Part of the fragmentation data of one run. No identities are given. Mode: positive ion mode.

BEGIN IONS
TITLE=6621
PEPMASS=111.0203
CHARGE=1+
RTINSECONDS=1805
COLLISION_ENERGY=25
104.7731 7
95.1379 5
88.0044 8
85.4811 6
84.3850 6
69.0448 100
55.5782 6
53.6366 5
END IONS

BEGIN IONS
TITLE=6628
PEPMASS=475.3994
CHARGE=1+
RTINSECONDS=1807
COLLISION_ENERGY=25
475.4006 85
458.3913 4
457.3898 14
444.8939 2
435.2975 7
434.3014 12
433.2992 8
407.3001 3
406.1892 2
392.3078 5
391.3062 19
389.2912 4
375.4379 2
274.9477 3
239.8026 2
239.1130 29
229.0011 5
223.1182 7
221.1026 11
202.0777 8
194.0300 6
172.0135 8
171.0659 2
171.0139 100
155.0190 20
153.0033 28
144.8687 2
137.0084 4
END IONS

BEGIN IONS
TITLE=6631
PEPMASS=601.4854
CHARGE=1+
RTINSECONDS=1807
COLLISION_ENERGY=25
601.4860 100
435.2783 1
306.0989 1
299.0799 1
297.1007 2
283.0846 2
281.1057 3
267.0898 2
252.0175 3
248.9921 1
248.0125 1
247.0121 4
238.0018 1
236.0223 1
232.9964 2
230.0011 1
229.0014 11
214.9858 3
213.0065 4
202.0777 1
198.9909 1
197.0116 2
END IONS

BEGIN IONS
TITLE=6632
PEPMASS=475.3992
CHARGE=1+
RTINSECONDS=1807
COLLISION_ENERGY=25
475.4001 73
460.1054 8
458.3924 14
457.3904 10
455.1568 6
453.0131 6
435.2964 13
407.2992 7
392.3090 25
391.3065 29
380.6719 7
280.8619 8
244.9838 6
240.1139 16
239.1131 45
223.1178 17
222.1042 8
221.1024 30
202.0777 23
173.0107 8
172.0131 14
171.0139 100
155.9184 6
155.0190 21
153.0034 19
150.9393 9
150.9312 11
77.0495 6
END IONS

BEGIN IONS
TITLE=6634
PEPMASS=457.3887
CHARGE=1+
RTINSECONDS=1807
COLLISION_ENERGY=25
443.7846 30
239.0162 32
202.0777 98
171.0138 62
88.0757 100
END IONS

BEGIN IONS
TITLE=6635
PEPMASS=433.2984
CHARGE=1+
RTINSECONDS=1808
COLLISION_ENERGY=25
433.2989 63
393.2983 90
309.7537 6
297.1004 7
283.0855 11
281.1049 11
267.0895 11
247.0122 9
230.0009 12
229.0015 100
214.9859 42
214.0071 6
213.0066 36
202.0777 16
198.9912 14
197.0116 16
98.9792 4
75.9908 4
66.8948 5
END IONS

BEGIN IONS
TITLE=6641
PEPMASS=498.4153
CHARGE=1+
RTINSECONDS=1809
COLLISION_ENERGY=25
498.4152 5
476.4018 31
475.3994 100
457.3893 3
407.3008 2
391.3057 5
262.1289 4
239.1129 14
223.1181 3
194.0299 12
178.0350 3
172.0137 3
171.0139 49
155.0190 8
153.0034 2
END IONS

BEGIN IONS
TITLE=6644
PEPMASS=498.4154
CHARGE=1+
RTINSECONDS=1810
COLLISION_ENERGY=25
498.4147 5
477.4001 21
476.4018 86
475.3996 88
458.3921 3
457.3907 3
415.3239 5
414.3215 6
408.3029 6
407.3004 9
393.3048 4
392.3080 17
391.3057 27
263.1302 5
262.1289 16
246.1341 5
241.1098 5
240.1143 16
239.1129 56
224.1199 3
223.1180 11
195.0302 3
194.0300 29
178.0350 6
173.0108 8
172.0137 15
171.0139 100
155.0191 13
END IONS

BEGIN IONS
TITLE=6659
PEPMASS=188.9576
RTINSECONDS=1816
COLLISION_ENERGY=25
188.9574 5
165.9415 9
147.9310 39
106.9045 100
END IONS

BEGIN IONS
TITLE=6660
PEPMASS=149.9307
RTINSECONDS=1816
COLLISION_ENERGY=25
146.4515 92
120.7828 94
85.5531 98
63.3919 90
61.0540 86
60.4366 84
56.3611 95
51.3854 100
END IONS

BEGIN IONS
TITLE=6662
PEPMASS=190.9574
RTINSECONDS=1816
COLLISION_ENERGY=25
190.9571 7
167.9413 12
153.1505 2
149.9306 52
136.9495 2
118.9698 3
108.9042 100
80.0100 2
END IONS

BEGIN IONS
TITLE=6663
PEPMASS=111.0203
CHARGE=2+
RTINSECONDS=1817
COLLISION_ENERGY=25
202.0777 19
179.2791 6
173.5440 8
171.4072 6
171.3616 5
152.8086 6
150.9713 6
150.9354 7
141.0502 5
99.5122 6
97.5718 6
90.1862 5
88.0043 19
87.3727 5
80.3643 5
70.3869 6
70.2135 5
70.1180 5
70.0482 10
69.0448 100
63.7409 5
55.5824 5
END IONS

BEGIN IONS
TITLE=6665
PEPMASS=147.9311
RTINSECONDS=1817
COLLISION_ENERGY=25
123.9643 100
66.0033 5
64.9273 40
END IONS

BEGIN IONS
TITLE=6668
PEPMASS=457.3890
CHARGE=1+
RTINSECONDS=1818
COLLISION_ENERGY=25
436.7592 28
420.1089 28
202.0777 100
117.8345 32
END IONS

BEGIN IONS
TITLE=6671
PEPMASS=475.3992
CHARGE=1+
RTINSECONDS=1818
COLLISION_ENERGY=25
475.3990 92
459.3908 6
458.3911 12
457.3884 15
435.2969 11
434.3004 11
409.9200 3
407.3012 4
393.3097 4
392.3075 15
391.3051 18
277.1643 4
241.1090 6
240.1144 10
239.1128 30
225.1122 14
223.1180 12
222.1030 6
221.1021 15
202.0777 11
194.0298 8
173.0112 8
172.0138 16
171.0140 100
162.8819 3
155.0189 16
153.0034 34
137.0083 5
END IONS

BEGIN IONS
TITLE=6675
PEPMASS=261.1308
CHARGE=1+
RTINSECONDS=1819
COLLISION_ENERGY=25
261.1309 100
202.0777 14
185.9408 4
171.0141 5
150.9418 5
150.9355 8
121.0303 4
END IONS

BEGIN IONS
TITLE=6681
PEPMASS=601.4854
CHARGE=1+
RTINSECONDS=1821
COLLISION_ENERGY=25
601.4863 100
435.2772 2
306.1004 2
299.0805 3
297.1003 4
283.1019 2
283.0850 4
282.1071 3
281.1059 9
268.0906 2
267.0898 6
253.0172 2
252.0176 8
248.9908 2
248.0116 3
247.0121 11
238.0018 3
236.0228 3
232.9967 7
230.9989 3
230.0016 7
229.0015 28
215.9852 2
214.9857 10
213.0067 12
202.0777 4
198.9908 4
197.0116 6
END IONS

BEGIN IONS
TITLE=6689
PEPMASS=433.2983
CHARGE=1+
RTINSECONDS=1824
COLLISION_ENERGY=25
433.2982 100
393.2975 65
351.1852 2
297.1006 3
283.0853 3
281.1057 5
267.0901 4
252.0175 3
247.0118 4
232.9963 4
229.0014 13
214.9859 4
213.0067 5
202.0777 3
197.0119 4
END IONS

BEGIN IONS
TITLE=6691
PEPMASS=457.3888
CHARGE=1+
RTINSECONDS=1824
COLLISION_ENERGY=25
377.4072 33
359.2422 34
321.6767 31
214.2067 34
202.0777 100
168.8081 26
166.2079 29
163.8434 26
153.9719 30
139.0287 29
131.8749 27
110.9888 36
88.0759 39
END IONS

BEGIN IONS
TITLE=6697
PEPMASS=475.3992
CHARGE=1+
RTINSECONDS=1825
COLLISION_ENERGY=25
475.4003 100
464.3890 2
457.3869 2
455.8099 2
435.2967 6
434.3008 11
433.2985 7
407.3016 3
392.3083 2
391.3065 9
286.2370 2
262.1294 5
246.1329 2
240.1146 2
239.1130 18
229.0011 4
223.1174 5
202.0777 6
194.0300 17
183.7931 2
178.0349 3
172.0135 4
171.0139 73
155.0190 13
153.0029 2
68.0228 2
END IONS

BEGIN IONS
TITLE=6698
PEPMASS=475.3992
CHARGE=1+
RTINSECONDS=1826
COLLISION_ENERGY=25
475.4007 92
459.3944 5
458.3923 17
457.3906 15
435.2992 10
434.3008 7
392.3079 20
391.3064 22
262.1304 7
241.2060 5
240.1136 13
239.1130 35
225.1125 9
224.1206 4
223.1183 14
221.1023 19
202.0777 14
173.0105 10
172.0137 22
171.0139 100
155.0189 20
155.0004 5
153.0032 28
150.9496 5
150.9372 8
150.9305 8
109.0016 4
68.8949 5
END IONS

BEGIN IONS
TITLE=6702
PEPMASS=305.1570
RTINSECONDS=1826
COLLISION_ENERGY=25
305.1572 100
202.0777 18
185.0960 5
150.9394 6
150.9292 7
79.0074 6
END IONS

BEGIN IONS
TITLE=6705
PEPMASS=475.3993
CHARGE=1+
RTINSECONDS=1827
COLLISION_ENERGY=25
470.2963 33
383.8362 31
298.1726 35
225.1123 76
216.7612 28
202.0777 100
173.0109 78
172.0139 65
171.0140 92
153.8505 28
122.9613 28
108.9035 31
94.8730 30
82.0977 29
END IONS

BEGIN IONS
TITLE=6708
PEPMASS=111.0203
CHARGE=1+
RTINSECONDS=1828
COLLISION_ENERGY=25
100.0111 4
96.9725 4
88.0043 14
87.0047 4
70.0480 7
69.0448 100
57.0890 4
END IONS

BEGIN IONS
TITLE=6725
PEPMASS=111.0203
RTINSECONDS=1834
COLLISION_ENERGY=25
111.0203 10
102.8606 5
97.0096 13
96.1096 5
70.0482 6
69.0448 100
END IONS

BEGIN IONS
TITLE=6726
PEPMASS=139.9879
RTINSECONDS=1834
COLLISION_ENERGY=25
116.9718 100
97.1260 96
80.9914 95
51.0193 89
END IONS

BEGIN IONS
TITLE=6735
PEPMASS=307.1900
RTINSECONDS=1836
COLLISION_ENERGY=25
280.8872 31
202.0777 100
150.9409 45
150.9343 49
135.0488 27
89.0411 27
67.0906 27
END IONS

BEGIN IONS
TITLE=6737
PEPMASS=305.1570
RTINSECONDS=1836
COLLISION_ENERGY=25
305.1572 100
202.0777 20
158.1234 5
157.1612 6
145.9445 5
70.9646 6
END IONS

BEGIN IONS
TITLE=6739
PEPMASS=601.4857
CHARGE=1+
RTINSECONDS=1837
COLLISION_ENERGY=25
601.4860 100
451.2710 1
449.2954 1
435.2779 1
306.1006 1
299.0798 3
297.1005 2
283.0848 4
281.1057 5
267.0899 5
253.9963 1
253.0177 1
252.0175 8
248.9911 2
248.0120 1
247.0122 9
238.0019 4
236.0226 2
232.9964 5
230.9811 1
230.0013 3
229.0015 28
222.0072 1
214.9858 9
213.0066 11
202.0777 1
198.9910 3
197.0116 7
END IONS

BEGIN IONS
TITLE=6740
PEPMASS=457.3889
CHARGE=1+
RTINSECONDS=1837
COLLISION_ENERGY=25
423.0728 33
384.6955 30
245.8684 29
202.0777 100
155.8502 32
154.9252 26
99.0582 27
94.1279 32
88.0758 38
END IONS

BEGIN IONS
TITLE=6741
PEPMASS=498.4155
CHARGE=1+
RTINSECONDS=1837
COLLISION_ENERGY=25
476.4017 32
475.3991 100
458.3912 5
457.3887 14
407.3005 3
392.3081 3
391.3056 14
239.1129 18
223.1180 5
221.1023 8
194.0299 3
172.0137 3
171.0139 41
155.0190 7
153.0034 11
END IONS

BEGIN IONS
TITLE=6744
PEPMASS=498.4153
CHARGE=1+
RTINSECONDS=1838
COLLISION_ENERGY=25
498.4156 3
477.4003 17
476.4018 63
475.3995 63
458.3915 2
457.3900 3
414.3209 2
392.3082 4
391.3057 7
262.1289 5
240.1137 5
239.1129 20
223.1181 4
195.0297 5
194.0299 25
178.0349 5
173.0108 8
172.0136 16
171.0139 100
156.0187 2
155.0190 16
153.0034 3
END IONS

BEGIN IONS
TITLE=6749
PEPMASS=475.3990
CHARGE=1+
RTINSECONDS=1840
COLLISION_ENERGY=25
475.4002 100
458.3902 2
457.3870 3
435.2969 4
434.2997 6
433.2990 3
414.3224 2
408.3016 2
407.3015 4
392.3089 2
391.3062 10
381.1198 2
359.3579 1
294.8260 1
262.1292 6
240.1130 2
239.1130 28
229.0007 2
223.1176 4
202.0777 5
194.0299 13
178.0349 3
172.0132 3
171.0139 51
155.0191 7
153.0035 2
139.0693 1
END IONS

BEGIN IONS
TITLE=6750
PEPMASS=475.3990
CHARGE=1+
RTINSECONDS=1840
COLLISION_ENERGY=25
475.3998 70
459.3899 5
459.2802 6
458.3915 12
457.3896 13
435.2979 9
434.3012 6
418.3197 4
392.3084 4
391.3073 6
239.1133 11
225.1120 16
223.1181 4
221.1022 9
202.0777 11
194.0303 6
185.9957 4
173.0107 5
172.0135 18
171.0139 100
155.0190 13
154.0031 5
153.0034 29
110.0961 4
97.8558 4
68.9337 3
END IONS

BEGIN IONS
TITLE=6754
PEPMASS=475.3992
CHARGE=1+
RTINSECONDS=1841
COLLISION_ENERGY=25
436.3007 55
229.2657 43
225.1128 87
216.9622 34
202.0777 100
182.9744 35
172.0137 36
171.0138 94
77.0974 31
END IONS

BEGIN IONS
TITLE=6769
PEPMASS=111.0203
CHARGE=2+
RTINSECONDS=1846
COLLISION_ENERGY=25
205.0260 10
202.0777 33
181.1397 10
171.8041 10
165.8873 9
150.9656 10
150.9390 20
150.9321 17
115.9639 13
113.9866 10
99.5121 15
97.0095 10
95.5642 9
94.0115 11
88.0044 29
87.4207 10
74.2037 10
72.8646 9
69.0448 100
65.9113 9
END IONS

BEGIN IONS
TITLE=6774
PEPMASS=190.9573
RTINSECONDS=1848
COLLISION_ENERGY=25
190.9572 5
167.9412 10
149.9306 46
108.9042 100
52.0316 2
END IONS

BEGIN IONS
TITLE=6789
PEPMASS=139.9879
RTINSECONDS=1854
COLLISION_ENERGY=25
125.7929 68
116.9718 100
98.7819 89
95.2546 70
71.2838 71
69.6759 78
54.5472 66
END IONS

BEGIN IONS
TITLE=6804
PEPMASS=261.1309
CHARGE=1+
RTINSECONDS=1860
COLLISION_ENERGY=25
261.1309 100
253.0707 3
202.0777 10
183.9010 3
150.9776 4
150.9365 6
END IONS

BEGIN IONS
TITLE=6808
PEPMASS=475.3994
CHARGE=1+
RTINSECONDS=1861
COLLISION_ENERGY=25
459.3885 46
458.3930 42
428.1287 31
407.1147 37
239.1126 35
225.1127 47
202.0777 100
173.0108 28
172.0142 40
171.0138 55
150.9534 32
150.9404 37
150.9334 69
150.9204 32
119.0330 32
91.9957 25
84.9361 25
END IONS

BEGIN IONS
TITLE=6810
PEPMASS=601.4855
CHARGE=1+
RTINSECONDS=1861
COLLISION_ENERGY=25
601.4855 100
561.3668 1
451.2726 2
435.2768 3
306.1008 3
299.0801 3
298.1010 2
297.1004 6
283.0841 4
281.1057 9
270.0265 2
268.0934 2
267.0897 6
252.0178 5
247.0123 9
238.0011 3
236.0228 2
232.9971 3
230.0005 2
229.0014 23
214.9858 4
213.0064 8
202.0777 5
197.0115 4
147.9147 1
END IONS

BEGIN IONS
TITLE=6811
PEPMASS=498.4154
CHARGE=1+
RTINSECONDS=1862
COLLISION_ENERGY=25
476.4019 34
475.3994 100
458.3915 5
457.3890 15
391.3056 8
239.1130 13
223.1181 4
221.1024 8
194.0300 3
172.0136 3
171.0139 61
155.0190 12
153.0034 16
137.0086 2
END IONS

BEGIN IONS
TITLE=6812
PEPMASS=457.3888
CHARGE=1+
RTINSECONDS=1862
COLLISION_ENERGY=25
202.0777 100
150.9556 31
150.9480 30
150.9381 28
125.1609 26
114.9083 32
END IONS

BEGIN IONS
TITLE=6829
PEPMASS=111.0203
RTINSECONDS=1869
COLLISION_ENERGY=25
111.0203 8
88.0990 6
70.0482 7
69.0448 100
60.9393 6
END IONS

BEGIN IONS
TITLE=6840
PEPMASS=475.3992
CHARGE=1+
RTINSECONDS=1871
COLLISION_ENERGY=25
475.4009 20
392.3106 6
391.3033 6
241.1102 5
239.1125 14
225.1125 25
223.1178 6
221.1030 12
202.0777 16
173.0109 9
172.0134 19
171.0139 100
155.0189 19
153.0033 37
150.9517 5
150.9361 6
END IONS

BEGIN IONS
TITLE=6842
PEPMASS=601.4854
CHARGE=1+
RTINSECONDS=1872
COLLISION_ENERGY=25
601.4859 100
449.2946 1
435.2769 1
351.1844 1
317.0916 1
306.1007 1
299.0799 2
298.1024 1
297.1004 3
283.0852 2
282.1068 1
281.1054 4
267.0898 3
252.0174 3
247.0122 4
238.0023 1
236.0226 1
232.9963 2
230.0016 1
229.0015 11
214.9857 3
213.0067 4
202.0777 1
198.9908 1
197.0117 3
END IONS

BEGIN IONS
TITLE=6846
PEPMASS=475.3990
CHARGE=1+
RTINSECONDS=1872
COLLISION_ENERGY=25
459.3917 29
458.3947 27
409.0667 26
387.4456 23
376.7247 23
230.0036 22
225.1120 100
217.0233 24
202.0777 83
200.2457 25
173.0103 32
172.0133 37
171.0137 78
155.0191 28
143.0394 23
END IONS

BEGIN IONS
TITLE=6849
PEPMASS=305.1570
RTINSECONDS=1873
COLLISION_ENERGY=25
305.1573 100
202.0777 13
191.1313 4
164.8213 4
160.0000 4
141.0966 4
104.8672 4
61.9530 4
END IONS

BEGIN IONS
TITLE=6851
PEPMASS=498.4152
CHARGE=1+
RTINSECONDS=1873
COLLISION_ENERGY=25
498.4148 4
477.4001 19
476.4018 79
475.3996 78
458.3930 2
457.3895 4
414.3221 2
408.3037 2
407.3010 4
392.3080 7
391.3057 9
262.1289 6
241.1099 2
240.1140 6
239.1129 25
223.1180 5
195.0306 3
194.0300 23
178.0350 5
173.0108 9
172.0136 15
171.0139 100
156.0189 2
155.0190 18
153.0033 3
END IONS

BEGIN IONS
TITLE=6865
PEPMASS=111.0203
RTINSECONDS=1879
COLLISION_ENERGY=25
111.0202 10
106.0149 6
97.0096 10
69.0447 100
51.0501 6
END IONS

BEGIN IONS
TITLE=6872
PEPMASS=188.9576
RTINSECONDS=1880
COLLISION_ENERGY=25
173.0858 3
165.9417 11
150.9378 5
150.9303 4
147.9310 63
106.9045 100
93.8754 4
END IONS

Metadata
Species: Homo sapiens
Mass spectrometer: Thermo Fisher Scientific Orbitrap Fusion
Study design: The study asks whether maternal vitamin D status relates to neuroactive metabolites in breast milk and in the stool of breastfed infants. Three mother-infant dyads with sufficient and three with deficient maternal serum vitamin D were compared by untargeted LC-MS/MS of milk and stool.
Clinical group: maternal vitamin D sufficient (25-D >45 ng/mL)
Material: breast milk
Extract: methanol
Run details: chromatography: Reversed phase; Phenomenex Luna C18 (100 mm x 1 mm, 3-micron, 100 angstrom Pore); sample source: Maternal Breast Milk MS Ionization
Dataset: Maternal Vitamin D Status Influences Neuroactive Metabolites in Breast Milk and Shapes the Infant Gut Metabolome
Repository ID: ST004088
